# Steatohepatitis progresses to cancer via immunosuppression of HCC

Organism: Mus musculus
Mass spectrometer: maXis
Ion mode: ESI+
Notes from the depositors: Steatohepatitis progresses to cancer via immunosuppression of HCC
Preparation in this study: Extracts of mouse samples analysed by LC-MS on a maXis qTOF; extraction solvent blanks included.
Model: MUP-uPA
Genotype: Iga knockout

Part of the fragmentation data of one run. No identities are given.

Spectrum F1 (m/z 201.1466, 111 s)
Intense (> 33 %) | 86.0933, 201.1467, 175.1173
Faint (≤ 8 %) | 158.0921, 176.1167, 116.0684, 120.0778, 156.1111, 115.0839, 87.0966, 133.0950, 188.0694, 199.1782, 146.0576, 191.1196, 129.1023, 185.0968, 130.0930, 84.0778, 112.0846, 132.1000, 186.1201, 159.0893, 147.1135, 166.0783

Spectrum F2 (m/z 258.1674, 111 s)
Intense (> 33 %) | 86.0936
Moderate (8–33 %) | 147.1104, 258.1700, 198.1119, 175.1175, 129.0991, 143.1167, 84.0776, 84.0408, 173.0913, 130.0837, 189.1222, 171.1146, 197.1261, 215.1400, 244.1669, 248.1564, 116.0693, 158.0892, 242.1484, 132.0991
Faint (≤ 8 %) | 167.0804, 101.0686, 112.0837, 129.0629, 200.1395, 156.0769, 120.0792, 202.1241, 142.0951, 173.1256, 242.1869, 159.0840, 213.1602, 249.1587, 127.0802

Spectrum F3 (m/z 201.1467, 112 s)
Intense (> 33 %) | 86.0932, 201.1463
Moderate (8–33 %) | 175.1170, 120.0780, 158.0923
Faint (≤ 8 %) | 87.0966, 110.0689, 132.1013, 84.0789, 156.1109, 116.0686, 188.0760, 132.0855, 155.1176, 130.0945, 146.0570, 129.0988, 185.1090, 176.1148, 121.0842, 179.1164, 170.0566, 180.0690, 140.0555, 118.0744, 199.1771, 117.0723, 137.1101, 143.1500, 181.1371

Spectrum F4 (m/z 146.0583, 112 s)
Intense (> 33 %) | 146.0584, 118.0625
Faint (≤ 8 %) | 119.0656, 130.0845, 98.9746, 117.0634, 144.0703, 91.0498, 126.1236, 86.0886, 114.0825, 127.0357, 130.0479, 95.0452, 117.1031

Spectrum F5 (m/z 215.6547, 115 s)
Intense (> 33 %) | 86.0935, 204.1337
Moderate (8–33 %) | 199.1797, 130.0849, 147.1113, 129.1005, 84.0776, 120.0793, 186.1217
Faint (≤ 8 %) | 144.1028, 175.1182, 205.1402, 187.1061, 87.0952, 141.1016, 85.0806, 200.1823, 101.1051, 207.1359, 131.0888, 121.0805, 112.0815, 143.1165, 159.1189, 199.1207, 116.0699

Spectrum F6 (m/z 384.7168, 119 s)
Intense (> 33 %) | 244.1654, 155.0801, 173.0894, 285.1788, 384.7170
Moderate (8–33 %) | 183.1478, 183.0760, 129.1009, 358.2034, 325.1846, 86.0935, 201.0853, 375.7121, 215.1392, 147.1127, 102.0520, 136.0746, 120.0771, 245.1683, 84.0412, 84.0780, 211.1433, 382.2140, 382.6997, 173.1281, 187.1062, 130.0844, 127.0857, 226.1544, 355.1976, 341.1828, 203.1024, 201.1228, 171.1466, 280.1257, 175.1128

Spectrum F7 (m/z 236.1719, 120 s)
Intense (> 33 %) | 86.0935, 199.1794
Moderate (8–33 %) | 147.1114, 227.1740, 130.0850, 236.1712, 84.0783, 129.1004, 226.1540
Faint (≤ 8 %) | 200.1835, 87.0974, 101.1046, 157.1324, 183.1475, 228.1787, 175.1157, 227.1399, 120.0785, 209.1280, 212.1356, 211.1434, 148.1152, 229.1546, 159.0909, 85.0817, 116.0689, 131.0892, 185.1324, 110.0693

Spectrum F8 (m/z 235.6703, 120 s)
Intense (> 33 %) | 86.0936, 199.1797, 227.1750
Moderate (8–33 %) | 147.1113, 129.1008, 226.1558, 130.0842, 84.0778, 200.1822
Faint (≤ 8 %) | 101.1049, 157.1328, 87.0971, 228.1749, 211.1412, 175.1145, 171.1816, 183.1483, 209.1248, 120.0786, 212.1364, 185.1247

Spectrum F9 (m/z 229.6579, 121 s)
Intense (> 33 %) | 86.0935, 116.0681
Moderate (8–33 %) | 214.1432, 199.1787, 175.1173, 215.1122, 158.0911
Faint (≤ 8 %) | 87.0967, 168.1362, 227.1767, 100.0733, 132.0995, 212.0912, 173.0926, 120.0776, 200.1818, 129.1003, 100.0476, 190.1173, 184.0961, 215.1427, 130.0877, 173.1265, 115.0841, 171.1122, 84.0791, 112.0835, 143.1165, 117.0714, 214.1142, 213.1594, 176.1176, 147.1110, 172.1069, 226.1520, 159.0934

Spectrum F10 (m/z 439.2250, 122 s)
Intense (> 33 %) | 354.1726
Moderate (8–33 %) | 354.6734, 171.1110, 439.2254, 143.1166, 215.1379, 110.0693, 227.1010
Faint (≤ 8 %) | 355.1729, 389.6908, 437.2323, 199.1070, 396.1523, 267.1094, 436.7272, 390.1904, 86.0946, 136.0747, 356.1445, 212.1007, 424.1469, 378.1399, 183.1471, 325.1844, 129.0994, 235.1194, 213.1200, 87.0517, 120.0793, 221.1024, 230.1118, 216.1412, 231.0949, 211.1437, 249.1000, 201.1235

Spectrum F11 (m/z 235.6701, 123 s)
Intense (> 33 %) | 86.0936, 199.1789, 147.1112
Moderate (8–33 %) | 84.0779, 129.0987, 130.0838, 227.1756, 226.1544
Faint (≤ 8 %) | 157.1325, 175.1195, 110.0684, 185.1270, 87.0964, 187.1448, 130.1028, 200.1821, 116.0708, 183.1442, 148.1111, 136.0733, 166.0876, 120.0789, 228.1759, 179.1295, 234.1326, 101.1056, 231.8044, 191.1189, 197.1598, 215.1311, 158.0943, 221.1008, 127.0845, 213.1145

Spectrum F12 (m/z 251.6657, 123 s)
Intense (> 33 %) | 86.0937
Moderate (8–33 %) | 147.1110, 129.1015, 123.0527, 120.0780, 215.1368, 84.0776, 175.1154, 130.0838, 197.1255
Faint (≤ 8 %) | 243.1376, 84.0424, 87.0972, 143.1171, 129.0652, 158.0946, 242.1426, 110.0667, 99.0520, 199.1823, 232.1437, 141.0629, 203.9002, 193.1353, 250.1253, 171.1869, 194.1270, 88.0358, 204.0681, 214.1614, 130.1081, 187.1398, 248.1616

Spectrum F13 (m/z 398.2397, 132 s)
Intense (> 33 %) | 199.1792, 227.1743, 86.0935, 398.2402
Moderate (8–33 %) | 298.2108, 285.1565, 396.2070, 175.1176, 200.1814, 384.1876, 228.1779, 120.0785
Faint (≤ 8 %) | 141.1004, 396.7085, 136.0747, 227.1015, 169.0944, 314.6726, 229.1552, 250.1376, 173.0896, 215.1405, 199.1085, 185.1282, 116.0681, 341.7006, 244.1281, 269.1263, 341.1823, 213.1195, 343.1587, 187.1070, 299.2152, 287.1359, 395.7188, 129.0998

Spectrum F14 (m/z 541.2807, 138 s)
Intense (> 33 %) | 541.2812, 187.1438, 215.1381
Moderate (8–33 %) | 136.0750, 86.0934, 258.1430, 532.2788, 539.2912, 538.2579, 278.1140, 129.1001
Faint (≤ 8 %) | 120.0789, 188.1470, 101.0688, 143.1164, 539.2329, 200.1398, 251.1050, 388.2601, 110.0692, 275.1729, 130.0824, 201.1205, 366.1308, 142.1207, 279.0980, 480.1671, 197.1257, 187.1073, 265.1165, 157.0593, 183.1116, 257.1545, 155.0830, 314.1686, 203.0666

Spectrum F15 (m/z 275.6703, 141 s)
Intense (> 33 %) | 86.0933
Moderate (8–33 %) | 235.1171, 110.0689, 166.0592, 120.0789, 209.1030, 175.1173
Faint (≤ 8 %) | 162.1007, 143.1206, 129.1006, 207.1219, 274.1699, 87.0974, 177.0963, 132.0988, 236.1186, 178.0613, 167.0692, 210.1159, 116.0681, 193.1287, 195.0816, 136.0750, 215.1478, 211.0858, 266.1586, 115.0872, 130.0643, 156.0760, 171.1129, 214.1313

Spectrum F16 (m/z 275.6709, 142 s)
Intense (> 33 %) | 86.0939, 120.0793, 235.1163
Moderate (8–33 %) | 110.0676, 143.1156, 129.1000, 177.1026, 136.0765, 84.0770, 175.1201, 130.0663, 166.0576, 132.0996, 147.1085
Faint (≤ 8 %) | 274.1461, 181.1052, 158.0883, 236.1223, 242.1310, 207.1259, 162.1028, 234.1521, 239.7599, 167.0627, 216.1081, 247.0835, 222.0727, 87.0939, 112.0847, 207.1035, 156.0776, 255.0708, 85.0864, 100.0742, 258.1456, 157.1334

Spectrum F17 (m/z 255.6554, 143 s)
Intense (> 33 %) | 86.0941, 224.1405, 251.1505, 120.0794
Moderate (8–33 %) | 110.0685, 223.1554, 132.1010, 84.0417, 190.1091, 176.1116, 178.1326, 129.0999, 197.1250, 147.1080, 111.0716, 238.1384, 191.1156
Faint (≤ 8 %) | 254.1419, 252.1449, 129.0622, 84.0778, 130.0814, 209.1194, 234.1323, 221.1038, 216.0976, 243.1326, 253.8359, 170.0579, 175.1213, 233.1731, 171.1141, 138.0545, 121.0616, 182.0948, 133.1038

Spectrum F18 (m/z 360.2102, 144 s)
Intense (> 33 %) | 86.0939, 360.2075, 326.7113, 229.1161, 243.1314
Moderate (8–33 %) | 120.0792, 155.0794, 116.0679, 201.1230, 171.1125, 132.1006, 247.1116, 141.1004, 189.1217, 175.1167, 255.1457, 143.1166, 217.1336, 327.2112, 215.1381, 129.1017, 169.0988, 231.1694, 197.1282, 102.0512, 246.1454, 228.1323, 358.2003, 272.1708, 263.1395, 84.0779, 229.1530, 211.1414, 183.1120, 245.1288, 136.0749

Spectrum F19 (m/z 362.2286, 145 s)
Intense (> 33 %) | 362.2284, 326.7112, 360.1941, 86.0940
Moderate (8–33 %) | 247.1112, 120.0783, 175.1176, 155.0797, 272.1711, 243.1310, 255.1452, 229.1194, 141.0999, 263.1412, 215.1364, 129.1004, 116.0687, 244.1663, 327.2117, 201.1216, 147.1111, 185.1626
Faint (≤ 8 %) | 143.1143, 221.1263, 84.0773, 136.0741, 245.1249, 173.1269, 110.0669, 211.1424, 261.1484, 213.1624, 217.1298, 169.0957, 327.7164, 197.1286

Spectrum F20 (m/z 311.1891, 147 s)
Intense (> 33 %) | 157.1317, 86.0930, 185.1271, 235.1173
Moderate (8–33 %) | 110.0687, 166.0594, 120.0781, 162.1002, 311.1881, 181.1075, 207.1228, 306.1557, 209.1024, 158.1369, 186.1336
Faint (≤ 8 %) | 138.0641, 136.0834, 227.1088, 147.1120, 236.1234, 175.1184, 87.0968, 84.0753, 237.1022, 171.1106, 244.1586, 130.0835, 228.1159, 103.0529, 132.1018, 239.1443, 304.1791, 84.0400, 203.1387, 309.1217, 116.0676

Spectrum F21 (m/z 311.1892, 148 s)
Intense (> 33 %) | 157.1326, 86.0933, 235.1187, 185.1277
Moderate (8–33 %) | 110.0687, 166.0597, 207.1215, 209.1030, 158.1368, 120.0789, 181.1082, 311.1885, 162.1008
Faint (≤ 8 %) | 138.0654, 147.1111, 130.0852, 136.0596, 236.1169, 208.1230, 294.1723, 87.0940, 219.1318, 104.0505, 306.1475, 129.1000, 302.1863, 136.0830, 190.0966, 132.0996, 175.1177, 200.1419, 307.1535, 186.1273, 135.1121, 84.0784, 217.1075

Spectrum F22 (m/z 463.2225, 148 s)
Intense (> 33 %) | 461.2574, 463.2225, 215.1381, 86.0937, 346.1428, 247.0746, 120.0791, 217.1547, 201.1230
Moderate (8–33 %) | 233.1485, 460.7472, 187.1082, 219.0837, 157.1299, 136.0742, 229.1171, 443.2485, 229.1522, 330.1658, 460.2682, 445.2034, 332.1836, 219.1439, 215.1043, 183.1101, 342.2056, 203.1347, 110.0695, 263.1425, 444.2593, 129.0993, 425.2327, 174.0583, 147.1123, 175.1174, 185.1265

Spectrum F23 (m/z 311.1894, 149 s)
Intense (> 33 %) | 157.1316, 86.0936, 235.1174, 185.1283
Moderate (8–33 %) | 120.0792, 110.0683, 209.1025, 143.1151, 302.1746, 129.0981, 236.1241, 116.0698, 311.1884, 84.0773, 306.1514, 200.1387, 166.0599, 162.1000, 186.1274, 175.1192, 201.1214
Faint (≤ 8 %) | 207.1243, 130.0882, 309.6863, 228.1323, 244.1630, 147.1132, 144.1195, 141.1015, 169.0941, 302.6772, 156.0749, 181.1082, 288.1797, 219.0908, 208.1249

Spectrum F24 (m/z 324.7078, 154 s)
Intense (> 33 %) | 86.0934, 199.1791, 120.0784
Moderate (8–33 %) | 204.1332, 324.7072, 227.1735, 275.1718, 129.0995, 147.1114, 200.1816, 130.0851, 191.1171, 84.0778
Faint (≤ 8 %) | 186.1238, 219.1127, 175.1188, 288.2031, 121.0815, 233.1635, 116.0677, 187.1075, 87.0952, 205.1325, 261.1606, 173.1265, 272.1738, 132.1018, 270.1677, 215.1389, 323.1560, 159.0908, 136.0722, 176.1205, 84.0412, 158.0925, 181.0932

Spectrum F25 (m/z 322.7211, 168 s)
Intense (> 33 %) | 143.1164, 86.0936, 171.1117
Moderate (8–33 %) | 147.1111, 182.0814, 322.7215, 187.1434, 260.1972, 164.0687, 130.0843
Faint (≤ 8 %) | 144.1192, 129.1007, 294.2080, 84.0779, 136.0741, 215.1388, 172.1140, 284.1973, 124.0749, 197.1268, 313.7156, 87.0965, 75.0518, 310.2123, 261.2000, 216.1433, 294.7109, 314.2140, 188.1462, 169.1292, 120.0786, 242.1903, 142.1204, 201.1201, 131.0860, 143.0666

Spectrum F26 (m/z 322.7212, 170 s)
Intense (> 33 %) | 143.1166, 86.0932, 171.1113
Moderate (8–33 %) | 182.0802, 147.1119, 322.7195, 164.0701, 130.0839, 187.1446, 144.1203, 260.1955, 129.1017
Faint (≤ 8 %) | 197.1278, 215.1369, 136.0731, 120.0779, 305.1383, 172.1142, 124.0718, 199.1804, 84.0774, 321.2167, 183.1359, 294.2124, 238.1665, 284.1958, 142.1211, 304.1559, 165.0733, 236.1651, 314.2128, 148.1173, 216.1382, 165.1248, 262.1177, 183.0827

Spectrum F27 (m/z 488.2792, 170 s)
Intense (> 33 %) | 488.2772, 86.0934
Moderate (8–33 %) | 120.0790, 136.0738, 486.2709, 229.1537, 486.3254, 129.0996, 260.1601, 201.1233, 147.1100, 431.7354, 147.0762, 233.1296, 215.1375, 183.1456, 227.1784, 243.1329, 276.1348, 357.1832, 159.0899, 130.0831
Faint (≤ 8 %) | 199.1840, 143.1167, 244.0896, 263.1390, 203.1059, 102.0517, 242.1507, 211.1468, 485.7613, 110.0675, 213.1217, 310.1779, 454.2340, 197.1299

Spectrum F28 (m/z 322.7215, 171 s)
Intense (> 33 %) | 143.1155, 86.0934, 171.1109, 182.0802
Moderate (8–33 %) | 322.7195, 120.0790, 147.1118, 164.0706, 144.1199, 129.1007, 215.1352, 187.1494, 130.0838, 183.0757, 136.0732, 262.1185, 321.2152, 321.1543, 142.1197, 231.1144, 110.0659, 263.1522, 321.1224, 201.1225, 294.2112, 260.1880, 319.2027, 87.0942, 281.1683, 320.7104, 215.1154
Faint (≤ 8 %) | 175.1116, 313.1905, 173.1282, 261.2057, 200.1169

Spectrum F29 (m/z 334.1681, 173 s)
Intense (> 33 %) | 334.1682, 240.1586, 120.0788, 288.1616, 86.0939
Moderate (8–33 %) | 222.1493, 143.1156, 133.0298, 171.1120, 189.1249, 121.0817, 160.1351, 132.1005, 270.1535, 194.1506
Faint (≤ 8 %) | 205.1010, 84.0768, 332.1953, 150.0561, 166.0848, 84.0417, 196.1369, 147.1138, 289.1653, 173.1260, 223.1561, 241.1590, 261.1056, 110.0721, 332.2697, 235.1169, 175.1216, 203.1420, 129.1004, 145.0991, 159.0918

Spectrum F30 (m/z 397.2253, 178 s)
Intense (> 33 %) | 120.0784, 173.1274, 143.1154, 86.0939, 171.1106, 129.1009, 201.1230
Moderate (8–33 %) | 397.2289, 338.7022, 343.8753, 244.1309, 157.0984, 121.0819, 84.0785, 392.7429, 294.8510, 272.1677, 255.1467, 185.0930, 226.1161, 90.0525, 172.1096, 395.2398, 209.0901
Faint (≤ 8 %) | 87.0986, 229.1177, 391.1996, 353.2063, 244.1648, 212.1421, 233.1654, 352.7042, 312.1693, 318.1779, 373.1946, 167.0798

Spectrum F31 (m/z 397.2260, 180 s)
Intense (> 33 %) | 229.1540, 143.1159, 120.0787, 86.0937
Moderate (8–33 %) | 171.1118, 173.1269, 397.2266, 129.0990, 136.0738, 343.8725, 395.2499, 116.0692, 230.1531, 201.1236
Faint (≤ 8 %) | 284.1974, 157.0992, 255.1428, 183.1528, 121.0823, 231.1718, 251.1484, 144.1199, 90.0518, 87.0964, 338.7119, 392.7386, 215.1384, 84.0421, 185.1635, 272.1721, 307.6866, 297.1541, 132.0982, 157.1330, 185.0885, 155.0796

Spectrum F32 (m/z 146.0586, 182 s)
Intense (> 33 %) | 146.0571, 118.0619
Moderate (8–33 %) | 117.0552
Faint (≤ 8 %) | 84.0786, 119.0629, 80.9902, 121.9650, 87.0388, 130.0828

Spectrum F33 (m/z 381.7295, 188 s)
Intense (> 33 %) | 120.0789, 86.0936
Moderate (8–33 %) | 381.7278, 261.1575, 233.1633, 129.1001, 201.1238, 121.0824, 213.1566, 213.1211, 143.1165, 147.1085, 244.1293, 185.1631, 380.2272, 110.0684, 262.1602, 322.1876, 262.1407, 173.1280
Faint (≤ 8 %) | 380.1826, 235.1060, 219.1513, 361.2010, 379.2469, 310.1590, 234.1693, 84.0779, 157.1048, 187.0820, 229.1108, 237.1208, 202.1269, 175.1144, 186.1683, 229.1445

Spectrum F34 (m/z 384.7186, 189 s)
Intense (> 33 %) | 120.0788, 384.7173
Moderate (8–33 %) | 233.1629, 86.0937, 262.1404, 129.1016, 219.1146, 261.1583
Faint (≤ 8 %) | 361.2070, 159.0886, 121.0805, 382.7321, 147.1118, 244.1296, 132.1001, 84.0424, 142.0651, 185.1637, 166.0859, 171.1465, 255.1482, 213.1232, 130.0869, 132.0792, 311.1711, 368.2184, 382.6895, 382.2368, 104.0537, 201.1404, 234.1652, 87.0990, 383.1871, 366.2015, 103.0537, 136.0780

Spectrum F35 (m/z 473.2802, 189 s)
Intense (> 33 %) | 388.2266, 120.0788, 473.2825, 171.1114, 314.6920, 143.1171, 229.1539, 388.7293
Moderate (8–33 %) | 318.1799, 86.0935, 315.1942, 185.0911, 201.1223, 173.1283, 215.1387, 331.2073, 175.1207, 157.0958
Faint (≤ 8 %) | 243.1335, 121.0823, 215.1141, 159.0908, 217.1330, 444.2926, 158.0930, 172.1119, 471.2941, 232.1380, 298.1779, 273.1604, 129.1010, 389.2274, 314.1800, 219.1479, 471.2668, 230.1593

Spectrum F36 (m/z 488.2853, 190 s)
Intense (> 33 %) | 488.2876, 86.0932, 120.0771, 486.2888, 229.1537
Moderate (8–33 %) | 199.1808, 227.1734, 136.0735, 159.0889, 204.1330, 486.7477, 485.7849, 262.1187, 242.1493, 485.9465, 147.1113, 229.1177, 485.2544
Faint (≤ 8 %) | 129.0994, 130.0620, 361.1897, 175.1145, 284.1936, 372.1943, 171.1103, 173.1283, 213.1207, 217.1354, 201.1240, 243.1295, 198.1340, 130.0842, 116.0677, 110.0703, 216.1121, 234.1222

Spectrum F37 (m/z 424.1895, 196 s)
Intense (> 33 %) | 303.1703, 180.1010, 120.0786
Moderate (8–33 %) | 129.0997, 86.0933, 304.1815, 181.1016, 199.1792, 207.1131, 159.0897, 424.1885, 147.1113, 196.1329, 235.1044, 136.0723, 422.2421
Faint (≤ 8 %) | 124.0710, 201.1213, 310.1777, 227.1783, 243.1341, 244.1625, 84.0778, 110.0693, 229.1516, 226.1204, 244.1332, 215.1396, 422.1759, 116.0666, 193.0973, 102.0527, 197.1282, 330.7039, 130.0882, 168.1389

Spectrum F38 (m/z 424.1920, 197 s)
Intense (> 33 %) | 180.1006, 303.1693, 86.0936, 120.0788
Moderate (8–33 %) | 129.1011, 207.1146, 227.1715, 235.1082, 199.1829, 215.1380, 136.0748, 424.1883, 124.0752, 244.1690, 330.6961, 229.1191, 159.0886, 422.2380, 229.1574, 181.1024, 319.1686, 201.1200, 398.8887, 310.1765, 304.1678, 196.1395, 243.1368, 110.0684
Faint (≤ 8 %) | 315.1401, 116.0704, 157.1340, 84.0780, 183.1479, 197.1334, 417.2319, 130.0853

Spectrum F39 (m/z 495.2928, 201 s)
Intense (> 33 %) | 495.2931, 201.1226, 229.1540, 120.0784, 136.0739
Moderate (8–33 %) | 219.1479, 86.0941, 247.1433, 229.1184, 490.7404, 187.1433, 278.1534, 215.1375, 380.1460, 147.1112, 217.0803, 493.2386, 141.1007, 156.1001, 175.1175, 388.7181
Faint (≤ 8 %) | 121.0830, 129.1008, 251.1034, 171.1115, 492.2416, 130.0848, 244.0939, 183.1113, 445.7545, 217.1368, 243.1311, 389.2156, 189.0846, 233.1645, 357.1765

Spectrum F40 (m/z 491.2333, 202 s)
Intense (> 33 %) | 491.2346, 120.0789, 376.1685
Moderate (8–33 %) | 229.1013, 201.1054, 86.0935, 247.1432, 104.0514, 217.1334, 219.1488, 245.1277, 263.1395, 136.0748, 388.7232, 243.1346
Faint (≤ 8 %) | 215.1414, 488.3142, 116.0675, 377.1687, 233.1642, 145.0579, 357.1876, 159.0903, 175.1155, 129.1013, 445.7565, 361.1937, 489.2835, 235.1150, 360.2281, 213.1263, 132.0996, 271.1745, 357.2207, 288.2084, 187.1079
